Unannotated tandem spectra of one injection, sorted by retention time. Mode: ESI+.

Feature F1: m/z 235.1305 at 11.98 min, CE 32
major [> 10 %]: 84.9601	100.9912	145.0176	163.0281	189.0437	206.9295	206.9768	207.0538	220.9060	221.0327

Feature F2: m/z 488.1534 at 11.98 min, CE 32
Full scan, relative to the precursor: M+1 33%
major [> 10 %]: 59.0034	80.9481	254.2079	255.2123

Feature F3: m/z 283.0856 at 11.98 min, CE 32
major [> 10 %]: 250.1776	251.1812
minor [≤ 10 %]: 84.9603	223.0641	241.0776	251.1199	269.1075

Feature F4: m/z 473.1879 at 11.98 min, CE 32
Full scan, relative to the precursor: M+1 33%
major [> 10 %]: 136.9221	142.9384	154.9325	164.9194	172.9437	329.1801	347.1917	409.1366	427.1440	445.1589

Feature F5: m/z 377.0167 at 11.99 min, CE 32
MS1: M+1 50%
major [> 10 %]: 57.0701	349.4058	359.2285

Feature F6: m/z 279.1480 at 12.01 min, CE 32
major [> 10 %]: 183.0694	201.0810	219.0911	233.1077	237.1008
minor [≤ 10 %]: 57.0701	149.0237	201.0451	247.0849

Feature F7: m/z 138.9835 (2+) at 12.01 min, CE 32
major [> 10 %]: 67.4676	73.8342	100.5407	126.7432

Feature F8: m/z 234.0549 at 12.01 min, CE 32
major [> 10 %]: 72.9371	90.9475	142.9780	145.0493	156.0428	174.0523	202.0462	202.0841	220.0335	220.0896

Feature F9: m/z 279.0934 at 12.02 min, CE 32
major [> 10 %]: 201.0804	219.0911	233.1075	237.1011	279.0940
minor [≤ 10 %]: 149.0237	183.0694	201.0447

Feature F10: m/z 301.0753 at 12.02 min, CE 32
major [> 10 %]: 57.0698	155.0392	173.0479	175.0447	193.0546	219.0919	254.8460	269.0310	287.0959	301.0720

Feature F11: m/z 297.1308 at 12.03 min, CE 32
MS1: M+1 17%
major [> 10 %]: 201.0421	281.0512	283.0305	297.1308
minor [≤ 10 %]: 57.0700	217.0370	219.0519	251.0805	265.0196	266.9977

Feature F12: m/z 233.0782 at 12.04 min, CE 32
major [> 10 %]: 84.9596	155.0382	173.0486	189.0171	191.0591	201.0457	205.0105	219.0288	219.0912	233.0746

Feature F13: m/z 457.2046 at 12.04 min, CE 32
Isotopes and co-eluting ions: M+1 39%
major [> 10 %]: 80.9481	82.9450	121.0636	123.0424	137.0582	204.8767

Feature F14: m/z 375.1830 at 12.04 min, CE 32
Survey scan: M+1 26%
major [> 10 %]: 56.2285	114.2434	248.9154	314.8661

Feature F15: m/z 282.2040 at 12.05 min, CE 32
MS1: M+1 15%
major [> 10 %]: 250.1777	282.2046

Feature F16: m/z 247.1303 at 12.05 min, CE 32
major [> 10 %]: 201.0801	219.0285	219.0904	233.0433	237.1012	247.1303
minor [≤ 10 %]: 84.9603	183.0699	184.9121	233.1060

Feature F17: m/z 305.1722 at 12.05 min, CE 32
major [> 10 %]: 67.9351	201.8670	202.8733	203.8824	218.8682	219.8757	220.8833	234.9009	242.9054	290.9630

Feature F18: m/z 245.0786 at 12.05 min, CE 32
major [> 10 %]: 84.9600	183.9133	201.0256	201.9235	213.0402	213.9605	217.9543	218.8699	220.8855	231.0448

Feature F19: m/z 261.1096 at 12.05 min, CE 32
major [> 10 %]: 84.9598	135.0126	153.0257	201.0441	201.0817	204.9396	214.9624	219.0905	237.1030	247.0938

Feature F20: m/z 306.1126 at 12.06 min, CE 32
major [> 10 %]: 55.9349	84.9599	202.8704	203.8744	218.8663	219.8685	220.8822	221.8841	246.9009	291.9407

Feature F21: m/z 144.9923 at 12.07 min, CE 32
major [> 10 %]: 84.9598
minor [≤ 10 %]: 98.9869	99.0440	100.9582	102.9704	116.9973

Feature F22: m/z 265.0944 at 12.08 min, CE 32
major [> 10 %]: 57.0703	84.9599	146.9758	201.0446	202.9851	208.8820	220.9970	232.9982	237.9094	251.0094

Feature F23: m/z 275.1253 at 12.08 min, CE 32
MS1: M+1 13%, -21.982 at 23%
major [> 10 %]: 275.1234
minor [≤ 10 %]: 84.9598	88.0754	121.1006	220.8840	229.0736	242.9254	257.2666	260.8963	261.1059

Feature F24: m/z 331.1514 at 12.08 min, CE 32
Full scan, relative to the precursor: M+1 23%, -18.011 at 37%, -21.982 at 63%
major [> 10 %]: 84.9598	98.9845	105.1043	148.8311	296.9529	299.1416

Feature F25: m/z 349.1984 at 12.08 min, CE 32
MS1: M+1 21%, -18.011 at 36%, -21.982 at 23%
major [> 10 %]: 349.1959
minor [≤ 10 %]: 80.9481	335.8485

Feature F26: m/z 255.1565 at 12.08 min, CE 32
major [> 10 %]: 84.9599	139.0727	194.9983	196.9198	208.9787	213.0110	222.9921	223.0644	226.9865	240.9385

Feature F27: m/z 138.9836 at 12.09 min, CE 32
major [> 10 %]: 54.1872	84.4423	103.2420

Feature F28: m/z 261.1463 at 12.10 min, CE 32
major [> 10 %]: 84.9596	135.0139	153.0244	168.9258	201.0455	201.0843	204.9404	213.9651	214.9608	219.0924

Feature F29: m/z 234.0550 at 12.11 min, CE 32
major [> 10 %]: 55.9345	84.9601	90.9478	128.9624	132.9590	142.9781	145.0496	174.0513	202.0497	220.0314

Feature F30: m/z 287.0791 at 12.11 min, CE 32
major [> 10 %]: 84.9600	220.8837	259.0798	287.0752
minor [≤ 10 %]: 156.0383	218.8687	230.0555	240.8690	241.0746	258.8795

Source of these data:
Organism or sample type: Homo sapiens
MS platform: Thermo Q Exactive HF-X Orbitrap
Preparation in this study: Seminal plasma (50 µL) extracted with methanol containing tryptophan-d5, dried, reconstituted in water-methanol; reversed-phase UPLC HSS T3 C18, Q Exactive HF-X Orbitrap.
Material: NIST SRM 1950 blood plasma
Run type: standard
Sample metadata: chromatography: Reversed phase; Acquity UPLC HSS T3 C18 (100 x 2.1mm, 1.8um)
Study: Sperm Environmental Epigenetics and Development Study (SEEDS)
